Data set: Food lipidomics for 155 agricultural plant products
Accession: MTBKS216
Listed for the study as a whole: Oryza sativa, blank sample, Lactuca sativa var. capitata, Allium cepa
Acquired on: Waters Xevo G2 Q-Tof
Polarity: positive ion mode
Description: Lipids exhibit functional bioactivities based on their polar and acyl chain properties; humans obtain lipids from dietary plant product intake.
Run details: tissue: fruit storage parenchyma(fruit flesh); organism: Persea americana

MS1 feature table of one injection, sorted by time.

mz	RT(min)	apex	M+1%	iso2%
228.1937	10.76	1.8e3	-	-
111.0909	10.76	6.7e2	-	-
991.9315	10.76	5.1e2	-	-
1159.0629	10.77	8.5e2	-	-
129.1058	10.77	7.7e2	-	-
124.0730	10.77	3.6e2	-	-
504.3243	10.77	3.4e2	-	-
413.2601	10.77	3.1e2	-	-
874.7748	10.77	1.5e3	-	-
103.1124	10.77	9.3e2	-	-
951.8924	10.77	6.3e2	-	-
293.1728	10.77	5.3e2	-	-
142.9374	10.77	4.9e2	-	-
979.8815	10.77	3.8e2	-	-
450.3555	10.77	3.6e2	-	-
953.8576	10.78	6.8e2	-	-
1162.9941	10.78	3.5e2	-	-
990.9191	10.79	1.6e3	-	-
190.9568	10.79	1.2e3	-	-
953.8422	10.79	9.5e2	81	-
1198.0636	10.79	7.2e2	-	-
518.2988	10.79	6.2e2	-	-
1014.9318	10.79	5.6e2	-	-
875.8073	10.79	5.2e2	-	-
1157.0361	10.79	3.4e3	85	-
848.7717	10.79	3.1e3	53	-
874.7906	10.79	3.1e3	69	-
877.7949	10.79	2.5e3	23	9
903.8231	10.79	1.2e3	-	-
872.7681	10.79	1.2e3	-	-
900.8024	10.79	7.4e2	81	-
519.2949	10.79	5.9e2	-	-
297.0811	10.79	5.5e2	-	-
881.7474	10.79	4.0e2	-	-
917.8202	10.79	3.6e2	79	-
969.8187	10.80	5.9e2	-	-
428.3869	10.80	3.1e2	-	-
1018.9539	10.81	7.3e2	-	-
517.2989	10.81	6.8e2	-	-
164.9157	10.81	6.6e2	-	-
142.9414	10.81	4.4e2	-	-
963.9252	10.81	3.4e2	-	-
1125.0423	10.82	2.3e3	86	-
979.8523	10.82	1.5e3	86	-
449.3390	10.82	7.1e2	-	-
1183.0533	10.82	6.1e2	-	-
450.3472	10.82	5.4e2	-	-
393.2819	10.82	3.2e2	-	-
1158.0516	10.83	1.6e3	-	-
850.7875	10.83	1.1e3	-	-
825.7507	10.83	4.7e2	-	-
309.2233	10.83	4.4e2	-	-
371.0894	10.83	3.9e2	-	-
433.3177	10.83	3.4e2	-	-
1016.9381	10.84	2.4e3	55	-
979.8682	10.84	1.9e3	66	37
478.3831	10.84	5.8e2	-	-
1044.9622	10.84	4.4e2	-	-
878.8183	10.84	3.8e2	-	-
977.9100	10.84	1.6e3	-	-
995.8336	10.84	5.2e2	-	-
794.7123	10.84	4.5e2	-	-
156.1391	10.84	4.2e2	-	-
1184.0913	10.84	4.1e2	-	-
796.7355	10.84	4.1e2	51	-
1002.9479	10.84	3.9e2	-	-
428.3725	10.84	3.8e2	-	-
1012.9211	10.85	4.1e3	61	24
279.1560	10.85	1.0e3	-	-
1053.9610	10.85	6.4e2	102	-
195.1216	10.85	6.2e2	-	-
102.0922	10.85	6.1e2	-	-
1045.9573	10.85	5.3e2	-	-
151.0943	10.85	3.7e2	-	-
822.7650	10.85	3.6e2	-	-
449.3518	10.85	3.2e2	-	-
1016.9510	10.86	2.3e3	-	-
392.2874	10.86	1.4e3	-	-
139.0427	10.86	3.5e2	-	-
996.8665	10.86	3.4e2	-	-
1015.9324	10.87	2.4e3	-	-
902.8370	10.87	5.4e2	-	-
179.0725	10.87	3.8e2	-	-
1017.9249	10.89	1.1e3	-	-
850.7699	10.89	1.1e3	-	-
103.1147	10.89	1.0e3	-	-
171.1498	10.89	9.9e2	-	-
400.3582	10.89	4.6e2	-	-
824.7719	10.89	3.6e2	-	-
848.7655	10.90	2.3e3	-	-
875.7835	10.90	1.4e3	-	-
441.3050	10.90	5.0e2	-	-
901.7999	10.90	4.7e2	-	-
239.1464	10.90	3.3e2	-	-
517.2905	10.91	3.6e2	-	-
384.3460	10.91	3.3e2	-	-
477.3653	10.91	7.7e2	-	-
421.3184	10.91	4.9e2	-	-
851.8063	10.91	4.1e2	-	-
517.3070	10.91	3.6e2	-	-
392.2815	10.92	2.1e3	-	-
182.1893	10.92	3.7e2	-	-
878.7920	10.93	5.7e2	-	-
400.3514	10.93	3.9e2	-	-
124.0773	10.93	3.8e2	-	-
229.2005	10.93	3.7e2	-	-
872.7608	10.93	3.6e2	-	-
156.1356	10.93	3.5e2	-	-
1041.9347	10.93	1.0e3	-	-
850.7831	10.93	1.0e3	-	-
902.8104	10.93	8.6e2	-	-
433.3359	10.93	8.3e2	-	-
796.7120	10.93	4.4e2	-	-
873.7658	10.93	4.1e2	-	-
338.3405	10.93	3.4e2	-	-
810.7453	10.93	3.2e2	-	-
1130.0519	10.94	6.1e2	-	-
416.3638	10.94	4.5e2	-	-
164.9236	10.94	4.1e2	-	-
157.1301	10.94	3.6e2	-	-
1132.0339	10.94	3.1e2	-	-
421.3255	10.95	6.0e2	-	-
399.3453	10.95	1.7e3	-	-
103.1098	10.95	6.6e2	-	-
1168.0690	10.95	3.4e2	-	-
1006.8884	10.96	1.2e3	-	-
1005.8730	10.96	1.2e3	-	-
1043.9675	10.96	9.4e2	-	-
188.9575	10.97	1.4e3	-	-
427.3776	10.97	1.0e3	-	-
517.2957	10.97	7.3e2	-	-
142.9381	10.97	5.4e2	-	-
279.1572	10.98	5.9e2	-	-
149.0168	10.98	5.1e2	-	-
936.8931	10.99	1.1e3	-	-
190.9582	10.99	1.1e3	-	-
171.1503	10.99	6.2e2	-	-
1021.8357	10.99	5.4e2	-	-
504.3250	10.99	5.4e2	-	-
107.9691	10.99	3.8e2	-	-
156.1387	11.00	4.2e2	-	-
1004.9080	11.01	1.5e3	-	-
848.7751	11.01	1.0e3	72	-
279.1629	11.01	9.7e2	-	-
874.7796	11.01	9.4e2	-	-
392.2852	11.02	1.4e3	-	-
190.9618	11.02	9.2e2	-	-
977.9183	11.02	7.4e2	-	-
820.7329	11.02	4.1e2	-	-
1003.9330	11.03	3.1e3	-	-
967.8811	11.03	1.4e3	-	-
849.7491	11.03	7.9e2	-	-
937.8946	11.03	7.3e2	-	-
195.1212	11.03	5.2e2	-	-
244.1883	11.03	3.3e2	-	-
978.8567	11.04	1.4e3	72	-
1005.9491	11.04	1.0e3	-	-
156.1129	11.04	3.9e2	-	-
477.3663	11.05	7.5e2	-	-
450.3546	11.05	5.4e2	21	-
151.0987	11.05	4.9e2	-	-
962.7961	11.05	4.7e2	-	-
1017.9495	11.07	8.5e2	58	-
1046.9611	11.07	4.0e2	67	-
903.8203	11.07	3.6e2	-	-
993.8740	11.08	3.4e3	-	-
149.0259	11.08	1.2e3	-	-
978.8817	11.08	8.9e2	-	-
1031.9646	11.09	2.2e3	-	-
450.3456	11.09	5.1e2	-	-
977.9312	11.09	4.2e2	-	-
1105.9930	11.09	3.5e2	-	-
811.7527	11.09	3.1e2	-	-
1032.9542	11.10	1.0e3	-	-
877.7831	11.10	9.7e2	-	-
1009.8518	11.10	9.7e2	75	-
848.7639	11.10	8.7e2	-	-
850.7748	11.10	8.0e2	-	-
124.0756	11.10	6.2e2	-	-
902.8126	11.10	5.7e2	-	-
808.7437	11.10	5.0e2	-	-
309.2191	11.10	3.2e2	-	-
1029.9470	11.11	3.8e3	-	-
822.7606	11.11	7.7e2	30	-
111.0915	11.11	6.3e2	-	-
142.9387	11.11	5.2e2	-	-
991.9329	11.12	2.0e3	39	-
994.8847	11.12	1.8e3	33	-
1133.0247	11.12	7.1e2	-	-
820.7327	11.13	5.3e2	-	-
229.2061	11.13	3.4e2	-	-
103.1126	11.14	8.9e2	-	-
1027.9407	11.14	8.5e2	-	-
279.1530	11.14	5.5e2	-	-
384.3405	11.14	4.7e2	-	-
338.3447	11.14	3.6e2	-	-
878.7989	11.14	3.6e2	-	-
872.7664	11.14	3.3e2	-	-
485.4367	11.14	3.2e2	-	-
1031.9804	11.15	1.7e3	-	-
876.8083	11.15	1.1e3	-	-
188.9555	11.15	9.7e2	-	-
279.1665	11.15	4.3e2	-	-
102.0895	11.15	4.2e2	-	-
1005.8974	11.15	3.8e2	-	-
149.0208	11.16	8.1e2	-	-
874.7892	11.16	7.5e2	-	-
517.2923	11.17	1.0e3	-	-
171.1485	11.17	9.0e2	-	-
441.3012	11.17	4.0e2	39	-
416.3735	11.17	3.6e2	-	-
128.1063	11.18	6.9e2	-	-
116.1064	11.18	5.8e2	-	-
1026.9214	11.18	5.4e2	-	-
293.1774	11.18	3.8e2	-	-
847.7470	11.18	3.7e2	-	-
199.1644	11.18	3.4e2	-	-
149.0150	11.19	4.5e2	-	-
139.0439	11.19	3.7e2	-	-
900.8086	11.19	4.8e2	-	-
371.1055	11.19	3.8e2	-	-
111.0896	11.20	4.9e2	-	-
177.0573	11.20	3.7e2	-	-
889.7846	11.21	4.0e2	-	-
1029.9566	11.21	1.4e3	-	-
796.7364	11.21	3.1e2	-	-
399.3453	11.22	1.9e3	-	-
478.3869	11.22	7.4e2	-	-
1035.8665	11.22	5.8e2	-	-
477.3585	11.22	5.6e2	-	-
1055.9637	11.22	1.8e3	-	-
1019.8921	11.22	1.3e3	-	-
157.1307	11.22	5.5e2	-	-
142.1238	11.22	4.3e2	-	-
876.8121	11.23	2.3e3	-	-
848.7744	11.23	1.5e3	-	-
850.7843	11.23	1.2e3	50	-
874.7939	11.23	1.1e3	-	-
903.8283	11.23	6.1e2	55	-
811.7503	11.23	4.7e2	-	-
338.3423	11.23	4.7e2	-	-
1020.8998	11.24	1.4e3	-	-
427.3754	11.24	1.2e3	-	-
877.7848	11.24	5.1e2	-	-
371.3183	11.24	4.8e2	-	-
1003.9181	11.24	4.5e2	-	-
478.3649	11.24	3.3e2	-	-
190.9588	11.24	1.5e3	-	-
1030.9325	11.24	4.0e2	-	-
171.1487	11.25	7.4e2	-	-
877.8159	11.25	6.6e2	-	-
195.1234	11.25	5.8e2	-	-
847.7544	11.25	5.0e2	-	-
450.3627	11.25	3.5e2	-	-
849.7948	11.25	3.3e2	-	-
875.7891	11.26	1.1e3	-	-
1057.9788	11.26	8.9e2	-	-
444.4081	11.26	8.9e2	-	-
413.2651	11.26	4.7e2	-	-
504.3201	11.26	4.1e2	-	-
950.8974	11.26	4.0e2	-	-
129.1026	11.26	1.6e3	-	-
279.1593	11.26	7.5e2	-	-
1002.9201	11.26	5.1e2	-	-
1020.9171	11.27	5.9e2	-	-
199.1685	11.27	5.4e2	-	-
371.0988	11.27	4.4e2	-	-
427.3741	11.27	1.6e3	-	-
874.7785	11.27	1.4e3	-	-
384.3484	11.27	6.6e2	-	-
872.7659	11.27	4.8e2	-	-
164.9620	11.27	4.8e2	-	-
303.2701	11.27	4.2e2	-	-
991.9561	11.27	4.1e2	-	-
519.2995	11.28	6.1e2	-	-
951.8981	11.28	4.2e2	-	-
107.9678	11.28	4.0e2	-	-
1057.9885	11.28	8.4e2	-	-
433.3356	11.28	5.8e2	-	-
422.3213	11.28	4.4e2	-	-
156.1391	11.28	3.9e2	-	-
900.7956	11.28	3.5e2	-	-
876.7997	11.29	1.5e3	-	-
400.3486	11.29	5.0e2	-	-
877.8204	11.29	4.9e2	-	-
900.7763	11.29	4.5e2	-	-
820.7355	11.29	4.1e2	-	-
824.7566	11.29	3.9e2	-	-
413.2772	11.29	3.2e2	-	-
393.2979	11.29	3.1e2	-	-
114.0915	11.29	1.5e3	-	-
251.1898	11.29	5.6e2	-	-
441.2951	11.29	5.5e2	-	-
427.3955	11.29	3.9e2	-	-
918.8279	11.29	3.5e2	-	-
517.3041	11.29	7.9e2	-	-
477.3656	11.29	7.0e2	-	-
810.7327	11.29	4.4e2	-	-
449.3465	11.29	4.1e2	-	-
851.7849	11.29	3.6e2	-	-
990.9217	11.29	3.2e2	-	-
977.9224	11.30	4.0e3	-	-
188.9582	11.30	1.5e3	-	-
850.7985	11.30	7.2e2	-	-
267.1403	11.30	3.2e2	-	-
198.1552	11.30	3.2e2	-	-
950.9270	11.30	7.2e2	-	-
293.1710	11.30	4.0e2	-	-
190.9573	11.31	1.5e3	-	-
421.3185	11.31	6.4e2	-	-
852.7733	11.31	4.5e2	-	-
116.1073	11.31	7.6e2	-	-
1018.9623	11.32	1.3e3	39	-
1057.0066	11.32	7.1e2	-	-
226.1800	11.32	4.7e2	-	-
990.9367	11.32	9.3e2	-	-
808.7385	11.32	3.9e2	-	-
982.8876	11.33	6.2e2	-	-
1073.9764	11.33	4.9e2	-	-
111.0955	11.33	4.5e2	-	-
309.2277	11.33	4.2e2	-	-
847.7597	11.33	3.3e2	-	-
183.0976	11.33	3.2e2	-	-
517.2822	11.33	3.2e2	-	-
420.3185	11.33	2.3e3	-	-
129.0998	11.33	1.0e3	-	-
822.7492	11.33	6.6e2	38	-
1046.9765	11.33	4.7e2	-	-
413.2608	11.33	4.6e2	-	-
444.3912	11.33	3.6e2	-	-
1016.9332	11.33	8.2e2	-	-
1017.9509	11.34	1.8e3	-	-
981.8789	11.34	9.1e2	-	-
441.2947	11.34	7.2e2	-	-
167.0312	11.34	4.2e2	-	-
464.3694	11.34	4.1e2	-	-
485.4287	11.34	5.1e2	-	-
1007.9081	11.35	1.2e3	83	-
874.7834	11.35	7.8e2	-	-
142.9367	11.35	5.1e2	-	-
142.1255	11.35	3.7e2	-	-
392.2832	11.36	1.4e3	-	-
1005.9474	11.36	1.3e3	-	-
450.3489	11.36	5.5e2	-	-
392.2883	11.37	1.4e3	-	-
121.1261	11.37	1.2e3	-	-
1031.9756	11.37	6.9e2	-	-
878.8215	11.37	3.8e2	-	-
1044.9779	11.38	2.0e3	-	-
128.1099	11.38	5.9e2	-	-
384.3483	11.38	4.4e2	-	-
177.0533	11.38	3.2e2	-	-
477.3614	11.39	6.5e2	-	-
849.7598	11.39	5.3e2	-	-
1023.8685	11.39	4.1e2	-	-
1008.8683	11.39	3.7e2	-	-
251.1801	11.40	5.9e2	-	-
167.0370	11.40	3.1e2	-	-
103.1080	11.41	6.5e2	-	-
107.9666	11.41	4.4e2	-	-
1046.9508	11.42	6.2e2	-	-
416.3764	11.42	3.8e2	-	-
1043.9664	11.42	1.9e3	-	-
874.7931	11.42	1.2e3	-	-
848.7656	11.42	1.1e3	-	-
1045.9818	11.42	9.4e2	-	-
877.8016	11.42	9.1e2	-	-
478.3870	11.42	7.3e2	-	-
384.3386	11.42	5.4e2	-	-
902.8256	11.42	5.3e2	-	-
872.7755	11.42	5.2e2	-	-
413.2610	11.42	5.0e2	-	-
171.1334	11.42	4.8e2	-	-
445.1319	11.42	4.6e2	-	-
371.3187	11.42	4.1e2	-	-
820.7368	11.44	4.6e2	-	-
444.4117	11.44	4.2e2	-	-
1041.9598	11.44	4.0e2	-	-
267.1454	11.44	3.2e2	-	-
519.2969	11.44	4.5e2	-	-
156.1127	11.44	4.3e2	-	-
450.3581	11.44	5.5e2	-	-
1040.9776	11.44	4.6e2	-	-
129.1058	11.45	8.0e2	-	-
875.7997	11.45	5.9e2	-	-
129.0686	11.45	3.5e2	-	-
164.9575	11.45	3.4e2	-	-
463.1340	11.45	3.3e2	-	-
1041.9439	11.45	4.4e2	-	-
416.3675	11.46	8.2e2	-	-
279.1643	11.46	6.4e2	-	-
421.3325	11.46	4.3e2	-	-
309.2278	11.46	3.1e2	-	-
823.7663	11.46	3.1e2	-	-
229.1901	11.46	3.1e2	-	-
876.7972	11.46	1.3e3	-	-
1030.9636	11.46	6.1e2	-	-
847.7414	11.46	4.5e2	-	-
279.1560	11.47	5.6e2	-	-
421.3149	11.47	4.0e2	-	-
